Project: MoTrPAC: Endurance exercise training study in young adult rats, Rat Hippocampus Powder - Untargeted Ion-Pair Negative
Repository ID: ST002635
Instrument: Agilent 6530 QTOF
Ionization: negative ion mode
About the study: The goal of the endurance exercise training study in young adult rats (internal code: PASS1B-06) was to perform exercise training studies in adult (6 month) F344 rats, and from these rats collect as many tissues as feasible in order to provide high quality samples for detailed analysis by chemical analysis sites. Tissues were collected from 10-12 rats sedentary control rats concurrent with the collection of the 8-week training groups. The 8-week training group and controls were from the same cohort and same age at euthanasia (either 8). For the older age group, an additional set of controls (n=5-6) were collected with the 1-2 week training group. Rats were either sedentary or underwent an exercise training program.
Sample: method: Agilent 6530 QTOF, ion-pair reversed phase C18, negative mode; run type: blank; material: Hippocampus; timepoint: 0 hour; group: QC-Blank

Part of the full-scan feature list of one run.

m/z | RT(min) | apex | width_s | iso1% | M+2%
377.207 | 2.43 | 7.6e2 | 6 | - | -
631.957 | 2.45 | 1.4e3 | 24 | - | -
631.057 | 2.45 | 1.2e3 | 9 | - | -
475.970 | 2.45 | 1.2e3 | 21 | - | -
473.970 | 2.45 | 1.2e3 | 20 | - | -
657.950 | 2.45 | 9.2e2 | 7 | - | -
568.926 | 2.45 | 9.2e2 | 12 | - | -
473.069 | 2.45 | 9.1e2 | 6 | - | -
972.914 | 2.45 | 9.1e2 | 7 | - | -
514.037 | 2.45 | 8.3e2 | 17 | - | -
712.956 | 2.45 | 7.0e2 | 5 | - | -
650.931 | 2.46 | 2.0e3 | 18 | - | -
455.996 | 2.46 | 1.4e3 | 13 | - | -
782.933 | 2.46 | 8.1e2 | 13 | - | -
551.950 | 2.48 | 1.1e3 | 6 | - | -
472.967 | 2.48 | 9.0e2 | 16 | - | -
636.959 | 2.48 | 8.2e2 | 6 | - | -
387.025 | 2.50 | 1.1e3 | 16 | - | -
612.910 | 2.50 | 1.0e3 | 5 | - | -
627.018 | 2.51 | 1.7e3 | 17 | - | -
710.881 | 2.51 | 1.5e3 | 17 | - | -
610.907 | 2.51 | 1.4e3 | 35 | - | -
694.908 | 2.51 | 1.3e3 | 12 | - | -
738.961 | 2.51 | 1.2e3 | 6 | - | -
436.074 | 2.51 | 1.1e3 | 7 | - | -
639.973 | 2.51 | 1.0e3 | 33 | - | -
718.876 | 2.51 | 9.6e2 | 8 | - | -
629.880 | 2.51 | 9.2e2 | 16 | - | -
756.869 | 2.51 | 9.2e2 | 13 | - | -
728.833 | 2.51 | 9.1e2 | 9 | - | -
538.929 | 2.51 | 7.8e2 | 20 | - | -
735.927 | 2.51 | 7.6e2 | 13 | - | -
611.920 | 2.53 | 1.3e3 | 28 | - | -
736.926 | 2.53 | 1.2e3 | 17 | - | -
607.905 | 2.53 | 9.4e2 | 10 | - | -
756.948 | 2.53 | 9.2e2 | 16 | - | -
872.870 | 2.53 | 7.9e2 | 13 | - | -
431.941 | 2.53 | 7.8e2 | 7 | - | -
590.938 | 2.53 | 6.7e2 | 13 | - | -
798.950 | 2.55 | 1.4e3 | 29 | - | -
